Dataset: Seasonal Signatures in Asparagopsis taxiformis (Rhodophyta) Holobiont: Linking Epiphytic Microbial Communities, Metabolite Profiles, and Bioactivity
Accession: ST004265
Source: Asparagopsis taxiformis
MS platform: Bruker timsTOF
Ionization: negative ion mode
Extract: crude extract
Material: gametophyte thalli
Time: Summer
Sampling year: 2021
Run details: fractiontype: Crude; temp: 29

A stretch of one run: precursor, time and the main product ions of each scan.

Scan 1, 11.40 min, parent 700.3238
126.905:7%
264.986:5%
305.000:4%
312.291:62%
313.279:3%
313.294:13%
456.270:5%
476.275:11%
477.275:3%
496.279:7%
497.283:2%
516.295:3%
517.292:4%
540.270:4%
641.572:100%
642.575:37%

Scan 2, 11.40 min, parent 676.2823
126.905:100%
283.285:61%
284.260:57%
284.285:55%

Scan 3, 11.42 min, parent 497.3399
363.184:97%
364.187:100%
365.181:59%
433.264:40%
434.261:42%
435.266:24%

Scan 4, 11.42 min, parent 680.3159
126.905:100%
312.295:11%

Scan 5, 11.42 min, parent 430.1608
126.906:31%
365.161:40%
366.163:30%
430.160:100%

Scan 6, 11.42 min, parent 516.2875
473.387:100%

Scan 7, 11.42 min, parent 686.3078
264.989:9%
312.291:31%
330.760:5%
357.285:5%
476.279:5%
496.281:5%
641.572:100%
642.573:23%

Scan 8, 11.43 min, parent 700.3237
126.904:3%
216.987:2%
264.992:3%
265.991:2%
284.994:3%
305.003:5%
312.291:76%
313.295:11%
427.280:3%
456.269:7%
476.276:9%
477.279:6%
482.898:3%
496.278:11%
497.290:4%
516.287:6%
517.289:3%
540.271:4%
541.270:2%
641.571:100%
642.576:27%
681.433:2%

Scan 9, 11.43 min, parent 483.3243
185.060:100%

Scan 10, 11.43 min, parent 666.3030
269.224:35%
364.184:37%
365.186:34%
532.367:37%
532.382:38%
603.451:37%
618.481:52%
619.482:100%
620.482:44%

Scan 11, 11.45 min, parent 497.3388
363.184:100%
364.186:18%
365.171:17%
433.261:38%
434.264:26%
436.265:12%

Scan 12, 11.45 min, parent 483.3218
185.062:100%
186.067:83%
228.144:60%

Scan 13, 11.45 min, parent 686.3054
312.290:27%
313.294:4%
476.267:7%
624.522:5%
641.537:4%
641.570:100%
642.575:28%
643.573:4%

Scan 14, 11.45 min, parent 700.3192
126.907:4%
264.990:4%
284.996:3%
305.005:8%
312.291:67%
313.295:15%
314.294:3%
369.158:2%
426.280:3%
436.264:2%
456.264:5%
457.274:4%
476.275:14%
477.278:5%
496.282:2%
516.288:9%
517.289:3%
541.280:2%
551.703:2%
560.277:2%
641.529:4%
641.570:100%
642.574:25%

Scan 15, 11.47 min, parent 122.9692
122.970:100%

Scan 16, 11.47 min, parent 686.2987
264.992:9%
312.293:20%
313.292:7%
641.571:100%
642.574:30%
643.563:6%

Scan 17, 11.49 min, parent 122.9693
122.970:100%

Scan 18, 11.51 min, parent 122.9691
122.969:100%

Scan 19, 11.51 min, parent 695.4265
126.904:42%
417.132:15%
695.424:100%

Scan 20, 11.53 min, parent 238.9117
203.055:28%
218.907:27%
221.068:100%
223.039:18%

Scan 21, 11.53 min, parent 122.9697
122.969:100%

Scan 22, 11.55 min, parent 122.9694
122.970:100%

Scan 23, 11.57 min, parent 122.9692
122.970:100%

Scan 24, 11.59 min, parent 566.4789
324.252:100%
325.250:8%
325.260:13%

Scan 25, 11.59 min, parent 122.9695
101.968:14%
122.969:100%

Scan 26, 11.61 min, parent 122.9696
122.969:100%

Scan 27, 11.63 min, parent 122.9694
122.970:100%

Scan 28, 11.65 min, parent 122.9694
122.969:100%

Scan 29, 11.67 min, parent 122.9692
122.969:100%

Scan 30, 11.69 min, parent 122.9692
122.970:100%
